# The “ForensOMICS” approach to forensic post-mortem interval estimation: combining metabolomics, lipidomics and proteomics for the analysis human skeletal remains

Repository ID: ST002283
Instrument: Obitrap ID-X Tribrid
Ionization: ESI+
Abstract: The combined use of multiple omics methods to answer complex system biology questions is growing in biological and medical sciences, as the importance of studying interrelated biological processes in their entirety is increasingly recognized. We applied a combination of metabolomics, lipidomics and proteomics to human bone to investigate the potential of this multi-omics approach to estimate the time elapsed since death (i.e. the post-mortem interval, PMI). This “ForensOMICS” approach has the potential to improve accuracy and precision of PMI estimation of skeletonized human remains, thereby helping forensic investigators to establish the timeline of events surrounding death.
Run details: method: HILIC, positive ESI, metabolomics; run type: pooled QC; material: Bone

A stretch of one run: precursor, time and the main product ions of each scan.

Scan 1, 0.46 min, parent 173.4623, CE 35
mz[50.7176]=90 / mz[64.5899]=92 / mz[71.8980]=120 / mz[72.2392]=111 / mz[72.4285]=90 / mz[74.7505]=93 / mz[107.4202]=99 / mz[114.7989]=94 / mz[128.2581]=110 / mz[173.4605]=999

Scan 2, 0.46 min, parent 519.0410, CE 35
mz[85.8843]=291 / mz[89.0593]=999 / mz[101.1205]=291 / mz[133.0853]=478 / mz[242.8404]=314 / mz[312.9651]=297 / mz[491.7771]=330

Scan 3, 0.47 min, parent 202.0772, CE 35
mz[71.1054]=30 / mz[83.1073]=30 / mz[89.0808]=33 / mz[101.9381]=26 / mz[138.8793]=32 / mz[174.0601]=38 / mz[183.1867]=29 / mz[187.1728]=27 / mz[202.0769]=999

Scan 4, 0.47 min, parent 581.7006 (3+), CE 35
mz[148.3263]=95 / mz[157.6372]=92 / mz[160.1903]=100 / mz[168.3012]=81 / mz[173.4591]=999 / mz[177.1111]=274 / mz[196.7868]=103 / mz[221.1375]=104 / mz[224.4217]=98 / mz[251.6640]=170 / mz[272.0320]=114 / mz[272.2055]=106 / mz[275.0224]=93 / mz[282.2772]=125 / mz[368.2513]=107 / mz[513.8115]=120 / mz[1475.0436]=181 / mz[1504.7933]=121 / mz[1679.2611]=124

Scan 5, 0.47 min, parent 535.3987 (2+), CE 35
mz[133.0853]=999 / mz[147.3292]=428 / mz[147.3367]=550 / mz[147.3459]=529 / mz[147.3550]=659 / mz[147.3639]=720 / mz[147.3729]=515 / mz[147.3824]=398 / mz[173.4576]=671 / mz[173.4647]=400 / mz[177.1110]=912 / mz[196.7520]=407 / mz[199.1244]=445 / mz[317.3286]=439 / mz[375.8040]=398 / mz[391.5685]=390 / mz[396.0386]=456 / mz[426.4447]=383 / mz[438.9359]=430 / mz[440.7086]=465 / mz[476.6220]=414 / mz[1046.6478]=424

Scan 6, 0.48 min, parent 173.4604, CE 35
mz[57.5851]=101 / mz[59.2782]=81 / mz[63.7612]=77 / mz[65.1297]=88 / mz[65.2055]=95 / mz[78.0521]=79 / mz[82.8595]=72 / mz[97.7640]=80 / mz[157.9508]=77 / mz[160.4940]=81 / mz[173.4572]=999

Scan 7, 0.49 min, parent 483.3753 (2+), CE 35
mz[101.6982]=56 / mz[103.5724]=63 / mz[108.2733]=71 / mz[124.8482]=70 / mz[133.0851]=335 / mz[137.5270]=74 / mz[140.3549]=83 / mz[141.5563]=72 / mz[152.2537]=77 / mz[173.4587]=999 / mz[177.1116]=153 / mz[206.8019]=85 / mz[223.3195]=93 / mz[229.4167]=99 / mz[242.1520]=109 / mz[283.1731]=115 / mz[377.1038]=119 / mz[472.2513]=104 / mz[500.6287]=95 / mz[503.3051]=106 / mz[503.8198]=108 / mz[864.4563]=112

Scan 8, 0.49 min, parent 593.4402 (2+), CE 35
mz[114.8742]=284 / mz[122.4604]=320 / mz[133.0852]=999 / mz[147.3344]=428 / mz[147.3438]=589 / mz[147.3541]=787 / mz[147.3620]=911 / mz[147.3726]=588 / mz[148.4744]=359 / mz[162.7014]=354 / mz[166.4137]=382 / mz[169.3465]=356 / mz[173.4585]=656 / mz[177.1115]=389 / mz[221.1375]=535 / mz[325.6092]=525 / mz[395.1155]=470 / mz[798.3110]=494 / mz[987.7772]=523

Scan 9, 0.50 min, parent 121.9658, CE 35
mz[78.0162]=706 / mz[94.0645]=999

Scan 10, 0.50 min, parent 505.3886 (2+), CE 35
mz[133.0851]=999 / mz[147.3409]=411 / mz[147.3519]=659 / mz[147.3604]=784 / mz[147.3699]=500 / mz[173.4618]=709 / mz[177.1115]=423 / mz[213.5184]=439 / mz[305.2787]=495 / mz[389.4666]=411 / mz[415.5388]=427 / mz[420.0724]=398 / mz[477.5352]=430 / mz[507.0427]=485 / mz[525.3259]=404 / mz[680.9326]=428 / mz[709.3301]=493 / mz[815.5449]=408 / mz[854.3759]=449 / mz[914.1085]=475 / mz[931.3103]=468 / mz[989.6448]=426

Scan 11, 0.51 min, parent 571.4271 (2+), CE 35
mz[133.0851]=999 / mz[134.0887]=165 / mz[149.3183]=151 / mz[173.4558]=898 / mz[173.4655]=707 / mz[174.8308]=140 / mz[177.1112]=482 / mz[180.6419]=129 / mz[198.1570]=147 / mz[199.1245]=139 / mz[208.2204]=153 / mz[221.1371]=173 / mz[243.6508]=150 / mz[260.0948]=150 / mz[278.1916]=148 / mz[283.1729]=147 / mz[302.2197]=142 / mz[314.8578]=133 / mz[345.4247]=173 / mz[359.4567]=164 / mz[563.4157]=191 / mz[940.0826]=173

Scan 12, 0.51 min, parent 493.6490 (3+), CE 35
mz[129.8908]=86 / mz[133.0850]=325 / mz[137.1035]=84 / mz[139.8932]=87 / mz[150.3864]=79 / mz[173.4610]=999 / mz[177.1115]=141 / mz[203.6578]=109 / mz[221.1369]=123 / mz[221.7267]=92 / mz[242.4068]=110 / mz[252.6662]=89 / mz[304.2245]=100 / mz[363.7876]=122 / mz[372.4456]=107 / mz[382.3893]=96 / mz[470.8003]=122 / mz[763.9188]=130 / mz[801.2345]=102 / mz[1049.3947]=114 / mz[1063.6653]=135 / mz[1309.8495]=119

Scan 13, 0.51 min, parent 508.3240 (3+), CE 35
mz[133.0852]=632 / mz[154.4342]=134 / mz[173.4549]=556 / mz[173.4644]=999 / mz[177.1113]=351 / mz[199.1244]=267 / mz[212.0768]=149 / mz[215.9370]=156 / mz[221.1376]=204 / mz[239.1477]=223 / mz[243.1514]=177 / mz[403.1490]=169 / mz[491.4286]=829 / mz[636.3802]=209 / mz[707.8199]=179 / mz[853.9760]=220

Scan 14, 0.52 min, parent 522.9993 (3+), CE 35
mz[133.0852]=466 / mz[133.0903]=88 / mz[135.9851]=72 / mz[142.3251]=85 / mz[155.0982]=143 / mz[162.0986]=92 / mz[173.4616]=999 / mz[177.1117]=170 / mz[221.1370]=105 / mz[256.2376]=111 / mz[272.0061]=103 / mz[330.6779]=101 / mz[333.6382]=112 / mz[353.2162]=113 / mz[543.4576]=115 / mz[609.9761]=134 / mz[695.1050]=105 / mz[728.2596]=116 / mz[1440.4072]=154

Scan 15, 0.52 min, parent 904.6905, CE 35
mz[123.0488]=503 / mz[133.0856]=999 / mz[173.1304]=595 / mz[888.6590]=860

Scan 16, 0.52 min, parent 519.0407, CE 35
mz[72.8887]=352 / mz[87.0435]=598 / mz[89.0592]=999 / mz[133.0849]=543 / mz[235.8091]=299

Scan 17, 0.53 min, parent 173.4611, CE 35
mz[87.1195]=783 / mz[115.0927]=984 / mz[130.0226]=999

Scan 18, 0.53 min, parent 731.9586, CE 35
mz[87.0441]=221 / mz[89.0551]=155 / mz[89.0598]=999 / mz[101.0558]=151 / mz[131.8442]=145 / mz[133.0862]=730 / mz[177.1128]=177 / mz[188.8568]=140 / mz[221.1387]=196 / mz[375.0012]=157 / mz[428.1556]=146 / mz[559.0490]=158 / mz[654.2606]=139 / mz[686.9641]=172

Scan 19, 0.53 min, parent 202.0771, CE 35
mz[79.0386]=29 / mz[89.9397]=32 / mz[100.0684]=33 / mz[108.0408]=33 / mz[202.0768]=999

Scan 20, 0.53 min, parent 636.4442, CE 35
mz[87.0436]=557 / mz[89.0592]=999 / mz[110.1024]=364 / mz[133.0852]=670 / mz[170.9622]=343 / mz[215.1487]=294 / mz[461.3150]=316 / mz[486.9417]=367 / mz[610.1603]=350

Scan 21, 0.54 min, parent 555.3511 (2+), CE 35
mz[107.7888]=160 / mz[113.5921]=166 / mz[133.0851]=705 / mz[152.0019]=197 / mz[165.6897]=235 / mz[168.6732]=214 / mz[173.4555]=999 / mz[173.4652]=918 / mz[177.1120]=244 / mz[183.4184]=210 / mz[200.6055]=262 / mz[223.0614]=240 / mz[227.4629]=227 / mz[242.8753]=279 / mz[254.7859]=241 / mz[268.1506]=253 / mz[283.3702]=241 / mz[371.2262]=330 / mz[399.8441]=297 / mz[440.5159]=262 / mz[810.9349]=308 / mz[813.1251]=265

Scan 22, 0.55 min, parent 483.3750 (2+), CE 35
mz[96.5346]=93 / mz[101.8141]=88 / mz[111.1107]=143 / mz[114.1748]=106 / mz[122.2848]=116 / mz[133.0851]=666 / mz[137.4243]=126 / mz[137.4578]=134 / mz[173.4569]=999 / mz[173.4660]=415 / mz[177.1111]=203 / mz[177.3831]=198 / mz[199.1225]=195 / mz[219.9013]=143 / mz[240.6190]=155 / mz[256.5056]=156 / mz[283.1742]=211 / mz[284.1754]=184 / mz[340.2081]=211 / mz[476.3310]=150 / mz[772.8234]=207 / mz[805.6798]=196

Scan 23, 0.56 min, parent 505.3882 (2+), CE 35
mz[133.0853]=663 / mz[133.4474]=96 / mz[162.5087]=92 / mz[172.2865]=102 / mz[173.4581]=999 / mz[175.5150]=104 / mz[177.1038]=90 / mz[177.1115]=418 / mz[189.0789]=100 / mz[189.5798]=103 / mz[195.6857]=89 / mz[199.6247]=101 / mz[199.9448]=99 / mz[219.7427]=103 / mz[221.1373]=158 / mz[237.1816]=98 / mz[274.4868]=109 / mz[362.2217]=289 / mz[565.5890]=123 / mz[602.7228]=115 / mz[679.4033]=144 / mz[823.6683]=112

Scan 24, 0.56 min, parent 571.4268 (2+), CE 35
mz[116.2092]=98 / mz[117.0905]=132 / mz[119.3655]=89 / mz[121.9559]=89 / mz[133.0853]=933 / mz[134.0887]=125 / mz[134.9496]=101 / mz[141.0835]=91 / mz[142.0060]=103 / mz[151.9007]=106 / mz[152.9538]=117 / mz[168.1849]=108 / mz[173.4539]=204 / mz[173.4631]=999 / mz[176.0798]=117 / mz[177.1113]=349 / mz[221.1376]=270 / mz[255.1952]=125 / mz[259.9485]=132 / mz[523.9053]=144 / mz[649.6866]=130 / mz[665.9065]=134

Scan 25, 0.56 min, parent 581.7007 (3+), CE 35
mz[150.2301]=67 / mz[152.1756]=77 / mz[155.0988]=68 / mz[172.3098]=89 / mz[173.4607]=999 / mz[177.1111]=161 / mz[199.1244]=97 / mz[220.7280]=80 / mz[221.1368]=119 / mz[259.5114]=90 / mz[317.5700]=95 / mz[412.5857]=94 / mz[445.7589]=85 / mz[652.2272]=87 / mz[786.9506]=94

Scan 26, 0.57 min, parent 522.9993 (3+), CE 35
mz[133.0852]=999 / mz[144.5847]=198 / mz[146.5413]=238 / mz[159.5875]=217 / mz[170.2866]=222 / mz[173.4622]=453 / mz[176.9053]=250 / mz[177.1114]=574 / mz[183.6268]=217 / mz[196.0195]=206 / mz[199.1249]=279 / mz[221.1374]=475 / mz[235.6165]=229 / mz[241.5417]=269 / mz[247.0964]=245 / mz[435.9492]=307 / mz[483.3849]=270 / mz[506.2143]=308 / mz[844.2654]=320 / mz[1021.0921]=278 / mz[1050.2349]=324

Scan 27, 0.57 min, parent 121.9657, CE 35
mz[93.0569]=999 / mz[101.9448]=707

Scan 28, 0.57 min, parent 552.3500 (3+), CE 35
mz[148.2673]=179 / mz[173.4547]=436 / mz[173.4640]=999 / mz[177.1114]=702 / mz[193.1175]=174 / mz[194.0915]=174 / mz[199.1244]=179 / mz[209.6243]=162 / mz[221.1376]=350 / mz[238.2362]=170 / mz[242.4465]=166 / mz[274.0927]=216 / mz[283.1732]=212 / mz[284.1325]=187 / mz[368.4637]=207 / mz[376.9576]=209 / mz[535.4543]=693 / mz[673.4883]=201 / mz[693.2660]=219 / mz[737.8168]=201 / mz[834.2282]=193 / mz[1622.5875]=231

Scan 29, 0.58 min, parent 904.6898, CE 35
mz[133.0851]=999 / mz[140.8329]=526 / mz[153.1749]=525 / mz[216.0136]=522 / mz[294.1058]=658 / mz[416.0438]=613 / mz[469.9056]=662 / mz[478.1377]=723

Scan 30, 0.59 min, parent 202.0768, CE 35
mz[77.0450]=31 / mz[93.9287]=29 / mz[135.1596]=32 / mz[202.0769]=999

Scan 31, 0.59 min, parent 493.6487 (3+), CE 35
mz[133.0853]=999 / mz[147.3420]=186 / mz[147.3506]=306 / mz[147.3593]=364 / mz[147.3677]=243 / mz[147.3764]=303 / mz[164.7769]=190 / mz[173.4552]=216 / mz[173.4632]=420 / mz[177.1113]=463 / mz[184.1700]=181 / mz[199.1246]=231 / mz[221.1376]=240 / mz[264.7284]=179 / mz[398.8289]=196 / mz[416.4543]=208 / mz[448.8315]=220 / mz[613.4401]=199 / mz[627.9920]=210 / mz[643.4621]=218 / mz[1043.3461]=212 / mz[1178.7179]=258

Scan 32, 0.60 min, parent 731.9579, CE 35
mz[82.0030]=224 / mz[87.0440]=364 / mz[89.0599]=999 / mz[103.9447]=198 / mz[112.8822]=229 / mz[133.0810]=257 / mz[133.0863]=784 / mz[139.0752]=234 / mz[221.1380]=290 / mz[229.8535]=211 / mz[314.1902]=230 / mz[701.4689]=284

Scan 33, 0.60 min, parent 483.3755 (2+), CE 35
mz[123.0717]=157 / mz[133.0853]=796 / mz[135.2603]=157 / mz[160.2620]=165 / mz[173.4556]=999 / mz[173.4652]=822 / mz[177.1111]=330 / mz[216.7790]=170 / mz[241.5007]=179 / mz[284.1774]=234 / mz[340.2084]=314 / mz[366.6263]=191 / mz[372.0631]=186 / mz[412.3976]=208 / mz[434.7502]=195 / mz[489.6656]=200 / mz[512.8698]=201 / mz[584.4786]=204 / mz[587.1545]=202 / mz[620.9991]=208 / mz[678.5720]=210 / mz[897.6998]=226

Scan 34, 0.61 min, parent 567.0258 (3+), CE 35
mz[141.4088]=84 / mz[173.4584]=999 / mz[173.4691]=160 / mz[177.1116]=189 / mz[186.4094]=133 / mz[199.1249]=128 / mz[206.2099]=108 / mz[224.4389]=134 / mz[298.9403]=122 / mz[310.9362]=122 / mz[348.9184]=110 / mz[472.7403]=110

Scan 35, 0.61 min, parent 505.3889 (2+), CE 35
mz[133.0851]=999 / mz[136.9783]=246 / mz[147.3514]=520 / mz[147.3611]=435 / mz[147.3706]=415 / mz[147.3804]=256 / mz[147.4069]=259 / mz[153.7644]=241 / mz[160.3095]=238 / mz[171.1740]=268 / mz[173.4583]=519 / mz[177.1113]=557 / mz[221.1369]=426 / mz[227.4355]=347 / mz[231.2286]=310 / mz[303.1262]=354 / mz[438.8481]=326 / mz[462.9612]=351 / mz[541.3314]=323 / mz[631.0393]=329 / mz[720.2034]=316 / mz[765.1501]=295

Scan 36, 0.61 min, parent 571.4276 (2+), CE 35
mz[133.0852]=999 / mz[134.0884]=170 / mz[149.3003]=133 / mz[163.4999]=124 / mz[168.3464]=128 / mz[173.4550]=478 / mz[173.4645]=749 / mz[177.1115]=441 / mz[199.1236]=162 / mz[218.1575]=129 / mz[221.1380]=174 / mz[256.8348]=133 / mz[263.4105]=130 / mz[383.4081]=136 / mz[428.7620]=163 / mz[591.3582]=141 / mz[712.2480]=174 / mz[827.8398]=173 / mz[863.0621]=146 / mz[990.0764]=156 / mz[1077.6644]=157 / mz[1085.1222]=145

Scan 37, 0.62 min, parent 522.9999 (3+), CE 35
mz[132.9247]=228 / mz[133.0852]=587 / mz[171.3494]=202 / mz[173.4552]=999 / mz[173.4647]=987 / mz[177.1113]=562 / mz[190.0415]=196 / mz[196.3692]=184 / mz[199.1245]=309 / mz[221.1370]=540 / mz[239.3396]=195 / mz[398.7190]=214 / mz[626.9954]=265 / mz[688.4426]=261 / mz[799.6417]=217 / mz[1091.2318]=274 / mz[1469.8496]=263

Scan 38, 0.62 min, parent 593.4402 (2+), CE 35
mz[111.4117]=232 / mz[113.5162]=235 / mz[125.2088]=274 / mz[135.1177]=249 / mz[145.3577]=272 / mz[163.9081]=276 / mz[173.4589]=999 / mz[182.0116]=276 / mz[199.1237]=317 / mz[203.0155]=278 / mz[204.5459]=298 / mz[211.3555]=262 / mz[220.3908]=290 / mz[253.8042]=330 / mz[284.7553]=320 / mz[328.5817]=309 / mz[408.2326]=332 / mz[430.9751]=321 / mz[451.1659]=371 / mz[554.0386]=331 / mz[873.3606]=345 / mz[1068.6434]=488

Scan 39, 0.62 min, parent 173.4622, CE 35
mz[52.9036]=852 / mz[60.0497]=818 / mz[64.9254]=954 / mz[72.9393]=999 / mz[121.0385]=802

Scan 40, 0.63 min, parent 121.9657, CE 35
mz[75.9702]=778 / mz[80.0494]=838 / mz[94.0647]=999 / mz[113.8646]=970

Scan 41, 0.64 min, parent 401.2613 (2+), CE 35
mz[89.0591]=149 / mz[92.4867]=46 / mz[97.6708]=47 / mz[101.3288]=46 / mz[101.3758]=49 / mz[103.5410]=48 / mz[104.3687]=45 / mz[107.5535]=52 / mz[133.0852]=139 / mz[139.3342]=70 / mz[141.1504]=69 / mz[166.4616]=81 / mz[173.4578]=999 / mz[173.4672]=201 / mz[177.1110]=128 / mz[184.0063]=72 / mz[206.4270]=80 / mz[275.4561]=84 / mz[320.6769]=93

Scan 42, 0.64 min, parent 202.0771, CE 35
mz[65.9586]=27 / mz[179.2062]=31 / mz[202.0768]=999

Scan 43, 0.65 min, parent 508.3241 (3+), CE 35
mz[130.7010]=64 / mz[133.0853]=449 / mz[137.6322]=67 / mz[139.3217]=70 / mz[139.3282]=85 / mz[141.5393]=74 / mz[142.3438]=76 / mz[155.1571]=68 / mz[173.4590]=999 / mz[177.1114]=172 / mz[221.1371]=151 / mz[324.4028]=79 / mz[411.2055]=89 / mz[491.4297]=354 / mz[497.8761]=97 / mz[696.4471]=82 / mz[905.7864]=99 / mz[925.4921]=89 / mz[929.9196]=85 / mz[1051.4049]=91 / mz[1232.1053]=96 / mz[1308.3257]=95

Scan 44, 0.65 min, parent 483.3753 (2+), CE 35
mz[97.5457]=64 / mz[118.4347]=68 / mz[121.0025]=65 / mz[123.0293]=66 / mz[126.6757]=66 / mz[130.6776]=92 / mz[133.0852]=299 / mz[144.5058]=64 / mz[173.4613]=999 / mz[177.1109]=171 / mz[177.1479]=71 / mz[180.7520]=91 / mz[185.5831]=72 / mz[201.7110]=77 / mz[203.3319]=84 / mz[221.1372]=96 / mz[234.2876]=90 / mz[283.1739]=224 / mz[502.6699]=97 / mz[555.6702]=97 / mz[614.6835]=84 / mz[838.9185]=106

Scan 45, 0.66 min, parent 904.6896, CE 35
mz[93.9937]=374 / mz[103.1016]=332 / mz[133.0853]=999 / mz[254.1367]=646 / mz[320.2783]=727 / mz[335.7481]=624 / mz[378.9667]=748 / mz[581.1093]=647 / mz[858.9615]=736

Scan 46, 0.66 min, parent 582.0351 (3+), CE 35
mz[145.8255]=160 / mz[150.6978]=141 / mz[155.8380]=176 / mz[159.8083]=142 / mz[161.2637]=154 / mz[162.0061]=164 / mz[173.4622]=999 / mz[174.2135]=180 / mz[176.9218]=153 / mz[177.1115]=285 / mz[208.6374]=171 / mz[253.6195]=174 / mz[272.7787]=194 / mz[364.7082]=198 / mz[455.2605]=239 / mz[628.0256]=217 / mz[949.2742]=226 / mz[1027.0087]=232 / mz[1214.9447]=216 / mz[1592.7297]=240

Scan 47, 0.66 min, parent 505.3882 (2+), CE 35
mz[108.1563]=100 / mz[120.8362]=116 / mz[133.0853]=856 / mz[139.8326]=95 / mz[168.9550]=121 / mz[173.4546]=406 / mz[173.4640]=999 / mz[175.5951]=124 / mz[177.1112]=272 / mz[178.1154]=116 / mz[184.8304]=113 / mz[185.0071]=135 / mz[221.1373]=515 / mz[255.7168]=157 / mz[263.8725]=132 / mz[265.1632]=175 / mz[272.9934]=140 / mz[274.2523]=142 / mz[281.9969]=135 / mz[314.3570]=145 / mz[362.2197]=231 / mz[385.3652]=171

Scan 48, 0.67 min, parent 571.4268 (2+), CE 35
mz[109.5860]=64 / mz[112.2830]=62 / mz[133.0852]=762 / mz[134.0884]=91 / mz[137.0125]=73 / mz[137.2230]=85 / mz[150.5190]=78 / mz[173.2900]=83 / mz[173.4531]=223 / mz[173.4622]=999 / mz[177.1111]=243 / mz[220.7205]=111 / mz[221.1382]=149 / mz[310.7298]=108 / mz[320.6289]=94 / mz[341.3393]=136 / mz[464.6895]=146 / mz[508.8992]=114 / mz[799.6173]=115

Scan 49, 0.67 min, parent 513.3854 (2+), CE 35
mz[105.3956]=66 / mz[107.8838]=62 / mz[109.4938]=46 / mz[110.5110]=62 / mz[113.7926]=48 / mz[122.0239]=59 / mz[126.2765]=58 / mz[133.0851]=160 / mz[134.7145]=69 / mz[173.4531]=187 / mz[173.4621]=999 / mz[207.3816]=100 / mz[240.9550]=81 / mz[270.5314]=82 / mz[321.8031]=75 / mz[459.4719]=109 / mz[585.8923]=91 / mz[600.4177]=88 / mz[765.9306]=97 / mz[800.6602]=99 / mz[1001.5860]=92

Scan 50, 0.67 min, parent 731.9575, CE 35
mz[89.0598]=999 / mz[133.0859]=454 / mz[477.3484]=197 / mz[622.7983]=241 / mz[718.6259]=207

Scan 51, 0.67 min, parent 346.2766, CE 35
mz[75.0256]=492 / mz[93.0362]=999 / mz[101.0195]=197 / mz[117.0726]=451 / mz[268.0100]=175 / mz[304.2292]=837 / mz[307.7931]=172 / mz[341.7156]=182

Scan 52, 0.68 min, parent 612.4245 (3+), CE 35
mz[173.4547]=547 / mz[173.4642]=999 / mz[177.1116]=183 / mz[183.7375]=171 / mz[194.4378]=184 / mz[201.7681]=231 / mz[205.5858]=201 / mz[214.8632]=256 / mz[216.3050]=220 / mz[245.6428]=186 / mz[285.6920]=222 / mz[366.2068]=216 / mz[398.3126]=190 / mz[595.4761]=275 / mz[794.7569]=241 / mz[1218.2389]=252 / mz[1640.8451]=242

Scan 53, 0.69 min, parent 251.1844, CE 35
mz[59.0487]=739 / mz[92.8904]=174 / mz[98.9836]=999 / mz[213.0520]=166 / mz[233.9572]=164

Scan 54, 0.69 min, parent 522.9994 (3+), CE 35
mz[133.0852]=999 / mz[137.5468]=177 / mz[157.5376]=190 / mz[162.1047]=180 / mz[173.4544]=209 / mz[173.4621]=847 / mz[177.1110]=509 / mz[186.6998]=211 / mz[195.0321]=232 / mz[196.3837]=210 / mz[961.8348]=262 / mz[1009.6495]=260 / mz[1161.1451]=268 / mz[1521.2795]=260

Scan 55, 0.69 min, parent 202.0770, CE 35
mz[93.9154]=35 / mz[98.1091]=26 / mz[122.8931]=28 / mz[124.0754]=30 / mz[128.9033]=35 / mz[130.9712]=26 / mz[154.1269]=28 / mz[156.0620]=35 / mz[161.1003]=30 / mz[202.0768]=999

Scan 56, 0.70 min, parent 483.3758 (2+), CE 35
mz[127.6345]=233 / mz[133.0852]=999 / mz[145.2263]=264 / mz[155.7865]=227 / mz[158.3367]=253 / mz[169.2672]=238 / mz[173.4604]=826 / mz[177.1115]=270 / mz[239.2549]=259 / mz[245.9718]=244 / mz[283.1736]=575 / mz[284.1791]=264 / mz[287.1540]=254 / mz[300.9240]=311 / mz[340.2083]=529 / mz[347.6205]=274 / mz[412.3693]=289 / mz[435.5063]=296 / mz[451.2794]=294 / mz[494.3520]=346 / mz[692.6672]=332 / mz[948.9681]=366

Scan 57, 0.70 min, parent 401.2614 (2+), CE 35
mz[89.0593]=253 / mz[110.5798]=114 / mz[121.0736]=125 / mz[122.7412]=112 / mz[133.0851]=159 / mz[142.4849]=133 / mz[148.7488]=153 / mz[157.8660]=163 / mz[166.1142]=145 / mz[170.0145]=153 / mz[173.4552]=944 / mz[173.4648]=999 / mz[184.4211]=142 / mz[204.0479]=158 / mz[218.4593]=154 / mz[250.8919]=181 / mz[258.7527]=152 / mz[291.5461]=172 / mz[295.9093]=176 / mz[531.6371]=181 / mz[669.1681]=195 / mz[788.4723]=176

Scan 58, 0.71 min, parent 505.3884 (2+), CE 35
mz[102.0666]=104 / mz[133.0852]=875 / mz[134.0888]=113 / mz[160.4008]=116 / mz[173.4572]=999 / mz[173.4663]=291 / mz[177.1112]=269 / mz[188.8959]=126 / mz[193.0109]=107 / mz[199.1242]=349 / mz[203.7562]=131 / mz[221.1372]=220 / mz[221.6404]=128 / mz[240.3582]=110 / mz[253.0025]=122 / mz[278.5643]=113 / mz[295.6674]=135 / mz[320.2737]=131 / mz[327.6705]=114 / mz[341.3420]=164 / mz[362.2213]=284 / mz[369.7691]=133

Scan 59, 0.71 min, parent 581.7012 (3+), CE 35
mz[159.5678]=92 / mz[161.7600]=103 / mz[173.4629]=999 / mz[177.1112]=311 / mz[184.4150]=135 / mz[221.1374]=224 / mz[234.8772]=139 / mz[241.9326]=112 / mz[282.2793]=121 / mz[285.5130]=110 / mz[295.8661]=108 / mz[455.2543]=138 / mz[599.5527]=132 / mz[807.3789]=122 / mz[1672.2922]=130 / mz[1684.8860]=145

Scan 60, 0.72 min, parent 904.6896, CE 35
mz[95.9410]=373 / mz[101.1003]=414 / mz[104.1332]=592 / mz[133.0852]=747 / mz[143.9506]=544 / mz[168.2189]=601 / mz[208.0707]=626 / mz[419.7035]=999 / mz[469.0599]=753

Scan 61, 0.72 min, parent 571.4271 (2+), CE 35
mz[107.8643]=81 / mz[133.0853]=893 / mz[144.3667]=106 / mz[145.7013]=126 / mz[173.4565]=999 / mz[173.4660]=476 / mz[177.1115]=349 / mz[177.9868]=120 / mz[178.1147]=158 / mz[199.3706]=117 / mz[242.2324]=144 / mz[244.4318]=129 / mz[259.3102]=140 / mz[296.3002]=141 / mz[309.9608]=132 / mz[336.2852]=139 / mz[358.3785]=139 / mz[428.7641]=140 / mz[563.4148]=153 / mz[598.1721]=131 / mz[741.4616]=179 / mz[948.6765]=149

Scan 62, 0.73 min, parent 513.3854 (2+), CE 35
mz[107.3859]=313 / mz[119.2598]=392 / mz[133.0851]=984 / mz[135.1353]=336 / mz[147.3439]=447 / mz[147.3524]=720 / mz[147.3624]=999 / mz[147.3706]=570 / mz[147.3800]=604 / mz[166.5289]=430 / mz[166.9615]=422 / mz[173.4593]=766 / mz[186.2580]=434 / mz[189.5933]=434 / mz[190.2254]=452 / mz[240.3950]=545 / mz[256.2171]=478 / mz[401.4756]=581 / mz[457.9620]=573 / mz[550.0362]=566 / mz[612.5942]=474 / mz[816.4197]=522

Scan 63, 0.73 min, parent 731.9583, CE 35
mz[87.0441]=360 / mz[89.0572]=236 / mz[89.0599]=999 / mz[97.1311]=225 / mz[133.0860]=526 / mz[143.9540]=240 / mz[167.8448]=226 / mz[221.1390]=227 / mz[234.7596]=243 / mz[235.2639]=215 / mz[277.2207]=228 / mz[476.6665]=252 / mz[522.5497]=228
